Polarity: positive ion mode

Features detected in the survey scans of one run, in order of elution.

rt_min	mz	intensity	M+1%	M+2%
8.57	130.001	8.1e0	-	-
8.57	143.960	2.4e1	-	-
8.58	156.966	1.1e1	-	-
8.58	213.886	7.6e0	-	-
8.61	182.983	3.5e1	16	-
8.61	153.008	9.1e0	-	-
8.62	159.966	1.9e1	-	-
8.63	201.008	2.4e1	-	-
8.64	110.015	3.0e1	-	-
8.64	114.969	1.4e1	-	-
8.64	169.972	1.3e1	-	-
8.64	144.986	1.0e1	-	-
8.66	265.103	2.8e1	-	-
8.66	139.956	9.1e0	-	-
8.67	139.986	2.7e1	-	-
8.67	112.517	1.1e1	-	-
8.68	112.964	1.7e1	-	-
8.68	169.980	1.7e1	-	-
8.68	165.990	1.1e1	-	-
8.70	154.996	3.6e1	-	-
8.70	171.996	1.4e1	-	-
8.72	159.970	1.9e1	-	-
8.72	149.953	9.1e0	-	-
8.72	101.070	8.1e0	-	-
8.73	110.019	3.1e1	-	-
8.73	112.960	1.4e1	-	-
8.75	169.976	2.2e1	-	-
8.75	110.519	9.1e0	-	-
8.75	131.972	7.2e0	-	-
8.76	184.985	2.1e1	-	-
8.76	112.964	1.6e1	-	-
8.77	112.515	1.3e1	-	-
8.77	282.912	9.1e0	-	-
8.78	201.004	2.6e1	-	-
8.78	258.890	1.6e1	-	-
8.79	241.882	3.5e1	-	-
8.79	114.968	1.4e1	-	-
8.80	100.012	9.1e0	-	-
8.81	110.017	4.3e1	-	-
8.82	156.965	1.1e1	-	-
8.84	176.973	8.8e0	-	-
8.84	253.903	8.1e0	-	-
8.85	115.967	2.9e1	-	-
8.85	111.519	2.5e1	-	-
8.85	171.995	2.1e1	-	-
8.85	112.519	1.1e1	-	-
8.86	143.959	2.5e1	-	-
8.86	102.091	2.3e1	-	-
8.86	113.015	1.8e1	-	-
8.86	157.998	1.3e1	-	-
8.87	275.200	3.0e1	-	-
8.92	258.885	2.2e1	-	-
8.92	112.518	1.2e1	-	-
8.94	182.981	3.4e1	-	-
8.94	140.992	1.6e1	-	-
8.96	111.981	2.8e1	-	-
8.96	142.988	8.9e0	-	-
8.96	117.932	8.1e0	-	-
8.99	201.008	2.3e1	-	-
9.01	139.990	2.9e1	-	-
9.02	115.965	3.1e1	6	-
9.02	241.882	2.7e1	-	-
9.03	303.882	1.6e1	-	-
9.05	153.978	8.1e0	-	-
9.05	117.937	8.1e0	-	-
9.05	113.017	7.3e0	-	-
9.06	111.985	2.4e1	-	-
9.06	142.957	1.2e1	-	-
9.06	114.973	1.2e1	-	-
9.07	140.995	1.3e1	-	-
9.07	425.130	2.8e1	-	-
9.07	171.991	1.4e1	-	-
9.07	158.007	8.5e0	-	-
9.08	281.102	3.4e1	-	-
9.08	169.977	2.0e1	-	-
9.09	369.160	2.9e1	-	-
9.09	102.091	2.7e1	-	-
9.09	488.268	2.2e1	-	-
9.09	826.268	1.3e1	-	-
9.09	796.339	8.1e0	-	-
9.10	790.370	4.2e1	-	-
9.10	489.108	2.7e1	-	-
9.10	111.519	2.5e1	-	-
9.10	185.983	1.6e1	-	-
9.10	235.006	1.5e1	-	-
9.10	137.988	1.2e1	-	-
9.10	140.985	8.8e0	-	-
9.10	100.008	8.1e0	-	-
9.12	112.515	1.2e1	-	-
9.12	122.070	1.5e1	-	-
9.13	433.243	3.6e1	-	-
9.13	165.988	1.2e1	-	-
9.15	425.140	2.3e1	-	-
9.16	111.981	3.4e1	-	-
9.16	222.049	1.1e1	-	-
9.16	101.068	8.8e0	-	-
9.17	281.096	2.7e1	-	-
9.17	488.258	2.3e1	-	-
9.17	111.516	2.0e1	-	-
9.17	258.880	1.3e1	-	-
9.18	281.105	1.8e1	-	-
9.18	182.980	3.3e1	-	-
9.19	112.956	1.7e1	-	-
9.20	113.012	1.0e1	-	-
9.22	115.965	3.3e1	-	-
9.22	184.984	2.4e1	-	-
9.22	259.876	8.1e0	-	-
9.23	139.990	3.6e1	-	-
9.23	126.959	1.5e1	-	-
9.25	142.962	1.4e1	-	-
9.25	149.953	1.2e1	-	-
9.26	143.960	3.1e1	-	-
9.26	199.986	1.0e1	-	-
9.27	165.986	1.2e1	-	-
9.28	144.978	9.1e0	-	-
9.28	213.888	7.6e0	-	-
9.29	157.999	1.5e1	-	-
9.29	241.885	3.0e1	-	-
9.31	112.957	1.7e1	-	-
9.32	140.994	1.4e1	-	-
9.33	185.985	1.2e1	-	-
9.33	149.950	1.1e1	-	-
9.34	100.010	9.1e0	-	-
9.36	201.007	2.5e1	-	-
9.37	159.967	1.5e1	-	-
9.38	102.089	1.6e1	-	-
9.39	156.994	1.1e1	-	-
9.39	182.982	4.0e1	-	-
9.39	258.886	1.7e1	-	-
9.39	243.883	1.2e1	-	-
9.41	171.992	1.5e1	-	-
9.41	145.957	1.2e1	-	-
9.41	101.070	8.1e0	-	-
9.42	303.880	1.8e1	-	-
9.42	112.960	1.6e1	-	-
9.45	169.981	2.1e1	-	-
9.45	102.092	1.4e1	-	-
9.46	201.006	2.4e1	-	-
9.46	112.514	1.8e1	-	-
9.46	165.992	1.3e1	-	-
9.46	156.988	1.2e1	-	-
9.50	143.959	2.2e1	-	-
9.50	158.005	1.2e1	-	-
9.51	101.070	9.1e0	-	-
9.52	154.996	3.9e1	-	-
9.52	241.884	3.7e1	-	-
9.53	159.965	1.9e1	-	-
9.55	149.946	7.7e0	-	-
9.56	303.889	1.4e1	-	-
9.56	115.965	2.5e1	-	-
9.58	102.088	1.6e1	-	-
9.59	139.988	3.7e1	-	-
9.59	100.011	9.8e0	-	-
9.62	114.973	1.0e1	-	-
9.64	154.992	3.3e1	-	-
9.64	112.514	1.5e1	-	-
9.64	140.999	9.1e0	-	-
9.65	258.887	2.1e1	-	-
9.67	110.517	9.1e0	-	-
9.67	186.959	5.1e1	15	-
9.70	140.995	1.8e1	-	-
9.70	169.974	1.6e1	-	-
9.70	117.964	1.3e1	-	-
9.71	139.991	3.3e1	-	-
9.71	113.014	1.6e1	-	-
9.71	101.503	8.1e0	-	-
9.72	102.092	1.9e1	-	-
9.72	186.957	5.3e1	-	-
9.72	147.972	9.7e0	-	-
9.73	171.990	1.2e1	-	-
9.73	275.192	1.1e1	-	-
9.75	241.881	3.6e1	-	-
9.75	112.965	1.8e1	-	-
9.75	199.985	1.1e1	-	-
9.76	139.987	3.7e1	-	-
9.77	111.982	2.7e1	-	-
9.77	241.888	2.4e1	-	-
9.78	111.517	2.5e1	-	-
9.78	153.988	9.9e0	-	-
9.78	169.975	2.1e1	-	-
9.78	112.516	1.7e1	-	-
9.79	145.933	1.7e1	-	-
9.79	165.986	1.4e1	-	-
9.79	171.992	1.3e1	-	-
9.79	158.001	1.1e1	-	-
9.82	154.991	3.6e1	-	-
9.82	143.960	3.3e1	-	-
9.82	115.965	3.2e1	-	-
9.86	112.960	2.3e1	-	-
9.87	140.996	2.0e1	-	-
9.88	183.080	4.8e1	-	-
9.88	182.982	4.2e1	-	-
9.89	186.958	4.6e1	-	-
9.90	142.964	1.2e1	-	-
9.91	112.963	1.5e1	-	-
9.92	156.992	1.1e1	-	-
9.93	140.991	1.8e1	-	-
9.94	126.952	8.1e0	-	-
9.94	184.980	2.5e1	-	-
9.94	113.015	2.0e1	-	-
